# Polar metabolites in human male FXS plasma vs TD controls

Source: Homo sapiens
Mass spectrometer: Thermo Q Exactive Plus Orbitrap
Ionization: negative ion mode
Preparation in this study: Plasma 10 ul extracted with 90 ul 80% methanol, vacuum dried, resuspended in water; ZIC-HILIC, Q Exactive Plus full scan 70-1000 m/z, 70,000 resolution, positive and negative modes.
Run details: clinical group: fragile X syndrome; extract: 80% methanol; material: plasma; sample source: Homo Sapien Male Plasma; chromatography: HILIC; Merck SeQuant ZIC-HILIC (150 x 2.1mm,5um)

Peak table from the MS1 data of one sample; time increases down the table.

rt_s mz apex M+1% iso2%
544 187.097 7.1e4 - -
544 267.100 7.0e4 - -
544 246.099 7.0e4 - -
544 138.019 7.0e4 - -
544 89.036 6.8e4 - -
544 215.056 6.7e4 - -
544 257.115 6.7e4 - -
544 222.078 6.4e4 - -
544 388.892 9.3e4 - -
545 171.067 7.3e5 - -
545 105.045 6.0e5 - -
545 159.067 5.7e5 - -
545 92.024 5.6e5 - -
545 90.008 5.6e5 - -
545 147.067 4.1e5 - -
545 93.008 3.9e5 - -
545 108.019 3.6e5 - -
545 172.062 3.5e5 - -
545 124.050 3.4e5 - -
545 198.078 3.4e5 - -
545 160.051 3.1e5 - -
545 173.046 3.1e5 - -
545 202.073 2.9e5 - -
545 146.035 2.7e5 - -
545 146.071 2.6e5 - -
545 137.035 2.6e5 - -
545 94.976 1.7e5 - -
545 135.030 1.7e5 - -
545 109.003 1.6e5 - -
545 123.019 1.4e5 - -
545 191.057 1.4e5 - -
545 162.077 1.2e5 - -
545 134.071 1.1e5 - -
545 160.061 1.1e5 - -
545 111.055 1.0e5 - -
545 98.035 1.0e5 - -
545 138.030 9.6e4 - -
545 217.072 9.5e4 - -
545 199.073 9.5e4 - -
545 165.077 9.2e4 - -
545 110.043 7.4e4 - -
545 336.899 1.4e5 - -
545 227.105 7.3e4 - -
546 93.033 5.9e5 - -
546 175.017 2.0e5 - -
546 76.970 1.4e5 - -
546 94.991 1.4e5 - -
546 390.982 1.1e5 - -
546 223.073 8.3e4 - -
546 253.084 7.0e4 - -
548 85.028 7.4e5 - -
548 74.992 1.7e5 - -
548 88.011 1.1e5 - -
548 95.013 8.9e4 - -
549 165.040 3.5e5 - -
549 284.974 1.2e5 - -
549 140.034 8.7e4 - -
549 144.066 8.2e4 - -
551 133.051 4.5e5 - -
551 71.012 4.0e5 - -
551 192.022 2.4e5 - -
551 94.976 1.9e5 - -
551 161.082 1.2e5 - -
551 318.020 9.8e4 - -
551 211.073 9.0e4 - -
551 158.035 8.1e4 - -
551 148.014 7.8e4 - -
551 217.072 7.5e4 - -
551 204.088 6.9e4 - -
551 178.072 6.6e4 - -
551 79.956 6.6e4 - -
552 99.007 6.3e5 - -
552 116.034 4.5e5 - -
552 82.040 3.5e5 - -
552 83.013 3.3e5 - -
552 114.018 1.5e5 - -
552 156.056 8.9e4 - -
552 135.067 8.8e4 - -
552 199.062 7.7e4 - -
552 188.985 7.4e4 - -
552 171.040 7.1e4 - -
552 97.003 7.0e4 - -
554 209.030 6.7e5 - -
554 94.983 2.2e5 - -
554 106.980 1.5e5 - -
554 72.992 1.0e5 - -
554 460.973 8.4e4 - -
554 173.008 8.2e4 - -
554 313.931 7.8e4 - -
554 130.998 7.6e4 - -
554 520.940 1.3e5 34 15
555 78.966 4.4e5 - -
555 88.039 4.3e5 - -
555 94.950 9.1e4 - -
555 94.970 8.0e4 - -
557 93.033 5.7e5 - -
557 442.963 2.3e5 - -
557 94.987 6.9e4 - -
557 260.999 2.8e5 - -
557 396.957 6.8e4 16 -
558 120.011 5.7e5 - -
558 91.029 4.2e5 - -
559 151.984 1.5e5 - -
559 127.039 7.7e4 - -
559 233.078 7.2e4 - -
560 247.031 1.2e5 - -
561 305.034 1.1e5 11 -
561 164.071 6.5e4 - -
562 261.029 3.3e5 6 -
564 74.992 1.8e5 - -
564 135.030 1.2e5 - -
565 155.946 6.8e5 - -
565 133.051 3.5e5 - -
565 76.003 9.1e4 - -
565 134.960 8.4e4 - -
567 156.943 4.6e5 - -
567 78.966 4.1e5 - -
567 134.972 1.1e5 - -
567 94.950 8.4e4 - -
568 133.051 3.4e5 - -
568 103.002 2.9e5 - -
568 136.935 6.4e4 - -
570 113.023 7.3e5 - -
570 115.002 7.2e5 - -
570 233.924 5.8e5 - -
570 234.921 3.6e5 - -
570 194.939 2.9e5 - -
570 156.951 1.1e5 - -
570 140.011 7.3e4 - -
571 293.891 4.0e5 - -
571 96.984 3.1e5 - -
571 294.889 2.5e5 - -
571 311.902 2.4e5 - -
571 406.941 2.3e5 18 9
571 154.061 1.8e5 - -
571 312.899 1.7e5 - -
572 288.909 4.1e5 - -
572 342.000 2.8e5 - -
572 335.048 2.2e5 - -
572 124.006 1.9e5 - -
572 364.890 1.6e5 18 47
572 287.912 1.1e5 - -
572 165.077 9.0e4 - -
572 195.051 8.9e4 - -
572 347.003 8.1e4 - -
572 268.902 7.6e4 - -
572 194.038 6.9e4 - -
572 157.061 6.6e4 - -
572 123.901 6.6e4 - -
574 133.051 4.4e5 - -
574 116.071 4.0e5 - -
574 196.062 1.6e5 - -
574 183.067 1.6e5 - -
574 172.949 1.2e5 - -
574 142.040 1.2e5 - -
574 178.061 1.1e5 - -
574 203.093 9.2e4 - -
574 200.057 9.1e4 - -
574 169.051 9.0e4 - -
574 182.046 7.2e4 - -
574 151.062 7.1e4 - -
574 147.055 7.0e4 - -
574 274.141 7.0e4 - -
574 333.060 6.9e4 - -
574 89.036 6.5e4 - -
575 129.031 2.1e5 - -
575 74.992 2.0e5 - -
575 135.970 1.2e5 - -
575 72.992 1.2e5 - -
575 258.921 6.7e4 - -
577 94.976 2.1e5 - -
577 163.024 2.0e5 - -
577 372.866 8.2e4 - -
578 215.032 8.2e4 - -
580 221.012 2.0e5 - -
580 236.988 2.0e5 - -
580 78.973 9.5e4 - -
580 218.997 6.6e4 - -
581 113.023 6.7e5 - -
581 134.071 1.2e5 - -
581 132.019 1.1e5 - -
581 352.858 7.8e4 - -
581 166.050 7.1e4 - -
583 176.001 3.6e5 - -
583 165.019 1.7e5 - -
583 166.061 1.5e5 - -
583 94.003 1.5e5 - -
583 164.082 1.2e5 - -
583 146.054 1.2e5 - -
583 158.035 1.1e5 - -
583 230.997 9.8e4 - -
583 401.070 8.6e4 - -
584 120.056 6.5e5 - -
584 133.051 6.4e5 - -
584 135.944 6.1e5 - -
584 105.018 3.4e5 - -
584 173.046 2.7e5 - -
584 146.035 2.7e5 - -
584 177.077 2.5e5 - -
584 108.038 1.8e5 - -
